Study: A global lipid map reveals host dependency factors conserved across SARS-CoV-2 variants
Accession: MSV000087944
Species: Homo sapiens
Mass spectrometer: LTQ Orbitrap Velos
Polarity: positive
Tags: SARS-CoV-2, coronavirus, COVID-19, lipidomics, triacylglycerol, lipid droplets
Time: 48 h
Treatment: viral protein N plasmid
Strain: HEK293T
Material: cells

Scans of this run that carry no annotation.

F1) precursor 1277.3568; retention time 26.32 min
281.0951 ... 44
343.0732 ... 15
355.1100 ... 70
356.0771 ... 28
357.1217 ... 34
429.1911 ... 100
430.1728 ... 39
431.1574 ... 21
503.1863 ... 26
504.1470 ... 17
505.1091 ... 15
1243.2424 ... 15
1260.0177 ... 18
1260.8707 ... 16

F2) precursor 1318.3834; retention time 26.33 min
419.4306 ... 29
748.5219 ... 42
784.3786 ... 37
879.7635 ... 75
1039.5112 ... 94
1113.1127 ... 11
1230.4967 ... 40
1250.3253 ... 44
1258.9799 ... 100
1300.2825 ... 49
1301.2413 ... 32

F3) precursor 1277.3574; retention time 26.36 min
281.0389 ... 40
325.0478 ... 15
341.0034 ... 49
341.9316 ... 19
355.0364 ... 100
356.1205 ... 44
429.1082 ... 72
430.0789 ... 42
503.1371 ... 43
504.0975 ... 19
1021.0219 ... 17
1242.0586 ... 12
1248.0448 ... 37
1259.8644 ... 34

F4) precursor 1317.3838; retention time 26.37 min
324.1969 ... 5
686.3903 ... 11
701.2654 ... 7
859.5463 ... 6
1025.9667 ... 4
1184.9849 ... 12
1227.0699 ... 4
1264.4877 ... 7
1265.8855 ... 9
1281.6152 ... 3
1285.0018 ... 3
1299.1306 ... 100
1300.0468 ... 8
1308.5623 ... 4

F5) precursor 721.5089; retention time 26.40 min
184.0572 ... 100
397.3770 ... 39
437.2707 ... 80
465.3855 ... 35
557.4349 ... 15
595.3906 ... 31
597.5731 ... 17
623.5677 ... 42
639.3954 ... 17
663.6536 ... 36
675.7047 ... 15
702.7951 ... 40
703.6599 ... 75
704.4598 ... 32

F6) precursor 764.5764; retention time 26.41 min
467.4567 ... 11
491.3930 ... 12
493.4556 ... 72
495.3483 ... 12
507.3275 ... 16
519.4760 ... 13
521.4271 ... 71
547.4313 ... 13
549.5063 ... 13
623.5422 ... 7
745.5793 ... 48
746.5807 ... 100
747.6577 ... 18
764.5711 ... 52

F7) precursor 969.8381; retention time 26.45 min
129.0612 ... 5
184.0740 ... 100
260.1557 ... 8
324.1098 ... 5
367.2050 ... 5
385.0139 ... 5
420.9527 ... 5
428.9383 ... 6
443.8796 ... 5
528.3337 ... 5
555.3601 ... 5
775.0239 ... 5
817.8392 ... 6
946.2125 ... 5

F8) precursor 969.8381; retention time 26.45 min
463.2772 ... 3
623.4996 ... 3
657.6321 ... 4
662.7651 ... 3
685.5425 ... 100
702.5529 ... 3
713.7186 ... 7
884.9314 ... 3
909.7998 ... 21
910.6306 ... 4
911.7241 ... 6
926.1658 ... 3
951.6243 ... 9
953.0416 ... 3

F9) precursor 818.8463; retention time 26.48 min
268.2744 ... 37
533.5527 ... 1
551.4792 ... 75
552.1007 ... 100
605.6128 ... 15
633.7307 ... 2
800.8955 ... 2

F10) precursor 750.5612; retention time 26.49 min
364.3105 ... 77
390.3472 ... 19
491.6011 ... 15
493.4099 ... 29
494.5553 ... 23
626.6107 ... 27
652.7442 ... 20
663.5903 ... 40
692.5096 ... 48
704.9499 ... 13
707.6420 ... 81
708.5599 ... 17
731.8657 ... 27
732.7678 ... 100

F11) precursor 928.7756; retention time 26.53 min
478.4294 ... 6
496.4347 ... 7
643.5276 ... 5
644.7337 ... 3
645.5817 ... 3
672.5661 ... 7
690.6212 ... 10
718.7705 ... 4
745.7883 ... 6
796.7443 ... 3
868.6780 ... 3
910.6703 ... 31
911.5785 ... 7
928.7748 ... 100

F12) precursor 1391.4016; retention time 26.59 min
1004.7662 ... 25
1010.0583 ... 35
1123.8303 ... 40
1138.0203 ... 25
1179.8136 ... 33
1259.9753 ... 20
1282.6256 ... 35
1321.6266 ... 31
1332.2175 ... 74
1343.6129 ... 62
1345.1470 ... 53
1373.2925 ... 46
1374.3147 ... 100
1375.6227 ... 86

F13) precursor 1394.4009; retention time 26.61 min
576.5188 ... 33
663.5513 ... 33
797.8561 ... 35
951.9082 ... 37
1250.2769 ... 25
1262.1147 ... 28
1283.4258 ... 33
1291.5251 ... 19
1293.1405 ... 16
1306.3588 ... 29
1336.2937 ... 38
1347.7998 ... 33
1362.3167 ... 100
1371.3635 ... 33

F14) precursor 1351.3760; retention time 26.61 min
327.0045 ... 15
355.1544 ... 23
747.4987 ... 7
781.6636 ... 16
1003.0509 ... 67
1053.2031 ... 13
1105.2338 ... 27
1231.2378 ... 7
1291.3007 ... 28
1292.0369 ... 14
1302.2837 ... 11
1307.4733 ... 11
1333.3673 ... 100
1334.2024 ... 22

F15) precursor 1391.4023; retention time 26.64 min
523.6606 ... 9
593.0367 ... 8
784.5430 ... 25
850.4412 ... 8
909.8007 ... 15
950.7823 ... 28
977.1191 ... 14
1026.2703 ... 7
1038.0201 ... 17
1205.2012 ... 12
1279.0869 ... 42
1308.9772 ... 10
1373.3011 ... 100
1374.0863 ... 93

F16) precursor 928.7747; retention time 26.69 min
504.5322 ... 21
617.5726 ... 13
643.7042 ... 20
644.6964 ... 19
645.7300 ... 16
646.7604 ... 15
664.5987 ... 39
671.8071 ... 11
690.8522 ... 14
745.9158 ... 22
868.8798 ... 15
870.8049 ... 11
910.7224 ... 100
911.8141 ... 63

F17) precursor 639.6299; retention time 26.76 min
283.3129 ... 81
284.3132 ... 41
311.3395 ... 65
313.3399 ... 11
330.3584 ... 15
339.4216 ... 14
357.3203 ... 13
496.6864 ... 15
501.4848 ... 11
579.4545 ... 16
580.4699 ... 14
581.4270 ... 32
621.5311 ... 100
622.5567 ... 53

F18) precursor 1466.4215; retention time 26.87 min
590.7390 ... 23
604.5582 ... 100
790.7909 ... 22
863.7084 ... 50
864.5388 ... 99
875.5851 ... 81
876.4425 ... 42
877.5929 ... 73
878.4597 ... 53
1213.8926 ... 37
1265.2914 ... 26
1399.9878 ... 30
1407.3019 ... 24
1409.2817 ... 41

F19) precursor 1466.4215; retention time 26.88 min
603.7745 ... 24
863.8029 ... 90
873.9501 ... 27
874.6470 ... 42
875.7462 ... 43
876.4563 ... 40
877.6006 ... 100
943.4733 ... 24
1185.9131 ... 22
1407.2687 ... 28
1427.8959 ... 32
1448.0648 ... 36
1448.9633 ... 56
1451.2527 ... 28

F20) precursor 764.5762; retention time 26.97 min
378.3373 ... 10
493.5983 ... 15
497.5932 ... 16
507.3707 ... 10
508.5396 ... 13
547.6519 ... 18
605.4621 ... 11
623.4467 ... 19
663.4099 ... 15
679.4813 ... 10
704.8596 ... 10
745.5605 ... 49
746.6144 ... 100
747.7098 ... 17

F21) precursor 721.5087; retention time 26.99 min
184.1302 ... 51
397.3916 ... 28
437.3275 ... 53
465.3179 ... 19
580.5998 ... 15
581.5754 ... 11
603.4451 ... 12
636.4099 ... 17
639.4039 ... 17
659.1862 ... 11
661.3110 ... 45
663.5705 ... 31
702.7464 ... 13
703.8237 ... 100

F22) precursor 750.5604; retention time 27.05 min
184.1256 ... 52
364.4355 ... 66
387.4352 ... 26
392.4502 ... 35
607.3999 ... 25
609.7056 ... 42
626.6375 ... 28
663.4934 ... 100
691.6575 ... 26
692.7254 ... 42
707.4245 ... 31
732.1335 ... 54
732.8379 ... 91
733.6912 ... 26

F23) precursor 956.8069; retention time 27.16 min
450.3951 ... 11
478.3934 ... 36
496.4686 ... 20
657.6273 ... 36
658.6565 ... 35
671.7022 ... 14
699.6313 ... 11
700.5327 ... 31
718.6476 ... 100
773.7518 ... 17
857.7476 ... 9
938.1133 ... 10
939.0010 ... 32
939.9294 ... 10

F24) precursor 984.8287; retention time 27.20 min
506.2751 ... 66
701.7312 ... 25
719.7205 ... 61
720.7773 ... 48
731.5212 ... 38
732.6185 ... 41
748.8589 ... 25
801.9611 ... 26
924.9658 ... 28
926.8732 ... 27
938.7659 ... 84
941.8819 ... 47
965.7983 ... 33
966.9377 ... 100

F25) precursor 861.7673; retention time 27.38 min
95.0494 ... 79
123.1170 ... 47
139.0305 ... 43
184.0734 ... 100
317.8301 ... 44
318.9496 ... 46
337.3173 ... 41
438.4584 ... 41
559.2217 ... 44
592.4090 ... 42
633.5492 ... 75
691.1130 ... 45
820.4601 ... 42
825.4192 ... 65

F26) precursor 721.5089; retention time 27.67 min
184.0161 ... 100
365.4207 ... 54
397.3338 ... 40
437.3438 ... 91
597.5748 ... 56
641.7285 ... 21
661.5690 ... 81
663.4873 ... 35
675.3129 ... 32
690.9041 ... 24
701.5774 ... 22
702.8578 ... 27
703.7731 ... 55
704.8128 ... 34

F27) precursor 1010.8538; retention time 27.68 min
504.4344 ... 30
522.4521 ... 15
726.7433 ... 6
728.6907 ... 34
746.6535 ... 100
823.0513 ... 5
826.8275 ... 5
827.8947 ... 17
881.4789 ... 5
950.6681 ... 43
951.8334 ... 38
952.8298 ... 33
981.1707 ... 5
992.7743 ... 25

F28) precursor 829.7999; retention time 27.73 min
523.5282 ... 25
524.3159 ... 52
569.6538 ... 6
570.9290 ... 100
572.0711 ... 18
600.5321 ... 1
812.7349 ... 9
813.7474 ... 2

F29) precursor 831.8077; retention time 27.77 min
523.5862 ... 11
524.5828 ... 25
525.5853 ... 17
570.6432 ... 39
571.6611 ... 100
572.6484 ... 76
573.5111 ... 2
575.6650 ... 1
603.6931 ... 2
813.3856 ... 2
814.1603 ... 5
814.9717 ... 6

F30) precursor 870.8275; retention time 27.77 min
321.2738 ... 47
541.4442 ... 41
551.4916 ... 53
597.5673 ... 100
614.7585 ... 19
616.8903 ... 35
652.6008 ... 19
685.8275 ... 40
810.8229 ... 25
821.9371 ... 43
824.6428 ... 23
826.9216 ... 48
853.0570 ... 56
853.7661 ... 26
